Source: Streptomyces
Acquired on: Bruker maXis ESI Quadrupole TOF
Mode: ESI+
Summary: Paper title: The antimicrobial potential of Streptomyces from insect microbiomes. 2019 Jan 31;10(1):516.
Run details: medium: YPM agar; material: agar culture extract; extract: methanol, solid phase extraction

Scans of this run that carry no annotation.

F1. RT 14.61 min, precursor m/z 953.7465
mass_to_charge 179.002 | i 134
mass_to_charge 193.054 | i 222
mass_to_charge 200.953 | i 118
mass_to_charge 226.952 | i 186
mass_to_charge 253.022 | i 149
mass_to_charge 297.297 | i 279
mass_to_charge 311.313 | i 171
mass_to_charge 529.430 | i 162
mass_to_charge 530.428 | i 125
mass_to_charge 953.744 | i 10000

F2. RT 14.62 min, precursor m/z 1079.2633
mass_to_charge 281.051 | i 2824
mass_to_charge 341.017 | i 2200
mass_to_charge 343.016 | i 1531
mass_to_charge 355.069 | i 6766
mass_to_charge 356.070 | i 3234
mass_to_charge 357.068 | i 2937
mass_to_charge 371.101 | i 1520
mass_to_charge 429.088 | i 1646
mass_to_charge 1077.261 | i 9941
mass_to_charge 1079.260 | i 10000

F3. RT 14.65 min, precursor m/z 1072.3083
mass_to_charge 267.000 | i 1292
mass_to_charge 281.051 | i 3196
mass_to_charge 341.018 | i 3979
mass_to_charge 342.018 | i 1202
mass_to_charge 355.070 | i 10000
mass_to_charge 356.070 | i 2971
mass_to_charge 357.068 | i 1625
mass_to_charge 371.101 | i 1906
mass_to_charge 429.089 | i 2546
mass_to_charge 430.089 | i 1062

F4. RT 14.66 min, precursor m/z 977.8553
mass_to_charge 200.953 | i 317
mass_to_charge 226.952 | i 183
mass_to_charge 937.860 | i 270
mass_to_charge 938.861 | i 375
mass_to_charge 939.860 | i 212
mass_to_charge 940.871 | i 151
mass_to_charge 977.853 | i 10000

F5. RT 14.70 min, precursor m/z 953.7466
mass_to_charge 226.951 | i 206
mass_to_charge 297.296 | i 383
mass_to_charge 298.300 | i 133
mass_to_charge 311.312 | i 210
mass_to_charge 312.315 | i 133
mass_to_charge 381.391 | i 164
mass_to_charge 445.333 | i 253
mass_to_charge 529.426 | i 241
mass_to_charge 951.824 | i 153
mass_to_charge 953.745 | i 10000

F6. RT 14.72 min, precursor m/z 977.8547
mass_to_charge 200.954 | i 196
mass_to_charge 226.953 | i 375
mass_to_charge 572.869 | i 160
mass_to_charge 937.864 | i 154
mass_to_charge 938.867 | i 342
mass_to_charge 939.865 | i 219
mass_to_charge 977.853 | i 10000

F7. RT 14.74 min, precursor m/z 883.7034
mass_to_charge 158.968 | i 531
mass_to_charge 200.954 | i 999
mass_to_charge 226.951 | i 1116
mass_to_charge 237.081 | i 1689
mass_to_charge 239.075 | i 500
mass_to_charge 783.684 | i 584
mass_to_charge 881.704 | i 7183
mass_to_charge 883.704 | i 10000

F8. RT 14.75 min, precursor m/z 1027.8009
mass_to_charge 158.965 | i 465
mass_to_charge 226.949 | i 1134
mass_to_charge 1023.845 | i 424
mass_to_charge 1025.802 | i 5630
mass_to_charge 1027.799 | i 10000

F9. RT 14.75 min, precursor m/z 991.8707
mass_to_charge 200.953 | i 652
mass_to_charge 226.951 | i 561
mass_to_charge 938.863 | i 326
mass_to_charge 991.869 | i 10000

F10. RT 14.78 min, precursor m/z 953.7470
mass_to_charge 237.080 | i 218
mass_to_charge 297.297 | i 380
mass_to_charge 445.333 | i 140
mass_to_charge 529.430 | i 310
mass_to_charge 530.430 | i 242
mass_to_charge 550.317 | i 170
mass_to_charge 698.613 | i 154
mass_to_charge 948.236 | i 466
mass_to_charge 949.238 | i 322
mass_to_charge 953.744 | i 10000

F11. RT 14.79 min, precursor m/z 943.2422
mass_to_charge 237.079 | i 3564
mass_to_charge 266.999 | i 1606
mass_to_charge 281.051 | i 2432
mass_to_charge 341.017 | i 3684
mass_to_charge 342.018 | i 1152
mass_to_charge 355.069 | i 6528
mass_to_charge 356.070 | i 2854
mass_to_charge 357.067 | i 2020
mass_to_charge 429.088 | i 1285
mass_to_charge 943.239 | i 10000

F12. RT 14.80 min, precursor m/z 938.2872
mass_to_charge 237.080 | i 5049
mass_to_charge 266.999 | i 2115
mass_to_charge 281.051 | i 3662
mass_to_charge 341.018 | i 5156
mass_to_charge 342.018 | i 1573
mass_to_charge 355.070 | i 10000
mass_to_charge 356.070 | i 2964
mass_to_charge 357.068 | i 1835
mass_to_charge 371.101 | i 1305
mass_to_charge 429.088 | i 2747

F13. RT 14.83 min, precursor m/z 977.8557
mass_to_charge 200.952 | i 293
mass_to_charge 226.952 | i 305
mass_to_charge 237.079 | i 311
mass_to_charge 355.072 | i 163
mass_to_charge 504.876 | i 151
mass_to_charge 937.862 | i 444
mass_to_charge 938.864 | i 414
mass_to_charge 939.868 | i 206
mass_to_charge 975.836 | i 193
mass_to_charge 977.853 | i 10000

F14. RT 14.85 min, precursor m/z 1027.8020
mass_to_charge 200.953 | i 572
mass_to_charge 226.953 | i 920
mass_to_charge 237.079 | i 665
mass_to_charge 1025.806 | i 4893
mass_to_charge 1027.799 | i 10000

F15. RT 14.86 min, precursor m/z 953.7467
mass_to_charge 200.952 | i 164
mass_to_charge 226.952 | i 186
mass_to_charge 237.079 | i 188
mass_to_charge 297.299 | i 354
mass_to_charge 311.315 | i 204
mass_to_charge 530.427 | i 202
mass_to_charge 948.231 | i 165
mass_to_charge 949.244 | i 217
mass_to_charge 951.818 | i 162
mass_to_charge 953.745 | i 10000

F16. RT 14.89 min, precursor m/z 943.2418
mass_to_charge 237.080 | i 3782
mass_to_charge 267.000 | i 2339
mass_to_charge 281.052 | i 3691
mass_to_charge 341.018 | i 4097
mass_to_charge 343.015 | i 2009
mass_to_charge 355.070 | i 8530
mass_to_charge 356.069 | i 4307
mass_to_charge 357.068 | i 2886
mass_to_charge 429.088 | i 2059
mass_to_charge 943.240 | i 10000

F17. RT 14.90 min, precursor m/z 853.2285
mass_to_charge 207.033 | i 974
mass_to_charge 266.999 | i 1979
mass_to_charge 281.051 | i 2632
mass_to_charge 341.017 | i 3113
mass_to_charge 342.018 | i 1006
mass_to_charge 343.016 | i 1017
mass_to_charge 355.070 | i 5815
mass_to_charge 356.070 | i 2676
mass_to_charge 357.068 | i 1857
mass_to_charge 853.226 | i 10000

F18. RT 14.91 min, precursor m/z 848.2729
mass_to_charge 223.064 | i 1046
mass_to_charge 266.999 | i 2915
mass_to_charge 281.051 | i 3687
mass_to_charge 341.018 | i 4758
mass_to_charge 342.018 | i 1139
mass_to_charge 355.070 | i 10000
mass_to_charge 356.070 | i 3318
mass_to_charge 357.068 | i 1538
mass_to_charge 371.101 | i 1327
mass_to_charge 429.088 | i 2023

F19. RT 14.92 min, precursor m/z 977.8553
mass_to_charge 158.965 | i 204
mass_to_charge 200.954 | i 210
mass_to_charge 226.953 | i 314
mass_to_charge 504.881 | i 201
mass_to_charge 937.855 | i 342
mass_to_charge 938.863 | i 490
mass_to_charge 939.866 | i 282
mass_to_charge 977.853 | i 10000

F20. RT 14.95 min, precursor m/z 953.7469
mass_to_charge 179.001 | i 142
mass_to_charge 200.954 | i 139
mass_to_charge 226.952 | i 219
mass_to_charge 237.080 | i 279
mass_to_charge 297.297 | i 387
mass_to_charge 311.311 | i 124
mass_to_charge 529.427 | i 117
mass_to_charge 530.431 | i 148
mass_to_charge 531.426 | i 102
mass_to_charge 953.744 | i 10000

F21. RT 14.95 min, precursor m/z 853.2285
mass_to_charge 266.999 | i 1602
mass_to_charge 281.051 | i 2334
mass_to_charge 282.051 | i 1072
mass_to_charge 341.017 | i 2625
mass_to_charge 342.018 | i 1378
mass_to_charge 343.015 | i 1149
mass_to_charge 355.070 | i 6294
mass_to_charge 356.070 | i 2825
mass_to_charge 357.068 | i 2012
mass_to_charge 853.226 | i 10000

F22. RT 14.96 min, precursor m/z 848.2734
mass_to_charge 223.064 | i 1261
mass_to_charge 266.999 | i 2847
mass_to_charge 281.052 | i 3589
mass_to_charge 341.018 | i 5107
mass_to_charge 342.019 | i 1141
mass_to_charge 355.070 | i 10000
mass_to_charge 356.070 | i 2786
mass_to_charge 357.068 | i 1599
mass_to_charge 371.102 | i 1154
mass_to_charge 429.089 | i 2081

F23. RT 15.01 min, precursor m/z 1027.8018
mass_to_charge 158.966 | i 412
mass_to_charge 200.955 | i 751
mass_to_charge 226.952 | i 953
mass_to_charge 237.079 | i 404
mass_to_charge 615.501 | i 461
mass_to_charge 1023.871 | i 533
mass_to_charge 1025.802 | i 5737
mass_to_charge 1027.799 | i 10000

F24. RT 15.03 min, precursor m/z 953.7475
mass_to_charge 200.954 | i 190
mass_to_charge 237.079 | i 284
mass_to_charge 277.146 | i 200
mass_to_charge 297.297 | i 418
mass_to_charge 298.301 | i 182
mass_to_charge 311.312 | i 204
mass_to_charge 530.430 | i 196
mass_to_charge 531.435 | i 155
mass_to_charge 546.868 | i 155
mass_to_charge 953.745 | i 10000

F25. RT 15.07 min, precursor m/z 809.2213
mass_to_charge 163.063 | i 402
mass_to_charge 207.069 | i 406
mass_to_charge 237.080 | i 10000
mass_to_charge 238.080 | i 2852
mass_to_charge 239.078 | i 1913
mass_to_charge 240.079 | i 408
mass_to_charge 311.098 | i 734
mass_to_charge 312.100 | i 265
mass_to_charge 313.098 | i 239
mass_to_charge 809.218 | i 6309

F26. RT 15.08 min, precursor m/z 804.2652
mass_to_charge 163.062 | i 236
mass_to_charge 207.070 | i 505
mass_to_charge 208.069 | i 172
mass_to_charge 216.942 | i 152
mass_to_charge 237.080 | i 10000
mass_to_charge 238.080 | i 1858
mass_to_charge 239.078 | i 796
mass_to_charge 311.100 | i 671
mass_to_charge 312.101 | i 209
mass_to_charge 313.098 | i 172

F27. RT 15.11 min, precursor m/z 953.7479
mass_to_charge 179.001 | i 128
mass_to_charge 193.053 | i 144
mass_to_charge 226.952 | i 220
mass_to_charge 297.298 | i 327
mass_to_charge 311.315 | i 158
mass_to_charge 315.308 | i 116
mass_to_charge 329.323 | i 179
mass_to_charge 431.281 | i 160
mass_to_charge 445.333 | i 132
mass_to_charge 953.744 | i 10000

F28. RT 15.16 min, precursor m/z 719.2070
mass_to_charge 207.069 | i 420
mass_to_charge 208.069 | i 222
mass_to_charge 221.086 | i 280
mass_to_charge 237.080 | i 10000
mass_to_charge 238.081 | i 3425
mass_to_charge 239.078 | i 2179
mass_to_charge 240.079 | i 307
mass_to_charge 311.099 | i 338
mass_to_charge 313.097 | i 275
mass_to_charge 719.205 | i 5117

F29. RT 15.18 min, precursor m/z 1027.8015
mass_to_charge 200.954 | i 725
mass_to_charge 226.953 | i 527
mass_to_charge 249.079 | i 367
mass_to_charge 1022.869 | i 542
mass_to_charge 1024.867 | i 443
mass_to_charge 1025.804 | i 5327
mass_to_charge 1027.799 | i 10000

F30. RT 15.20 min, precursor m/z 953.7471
mass_to_charge 158.966 | i 137
mass_to_charge 200.954 | i 144
mass_to_charge 226.950 | i 122
mass_to_charge 237.078 | i 271
mass_to_charge 297.297 | i 332
mass_to_charge 311.314 | i 188
mass_to_charge 315.308 | i 205
mass_to_charge 529.428 | i 256
mass_to_charge 530.427 | i 190
mass_to_charge 953.744 | i 10000
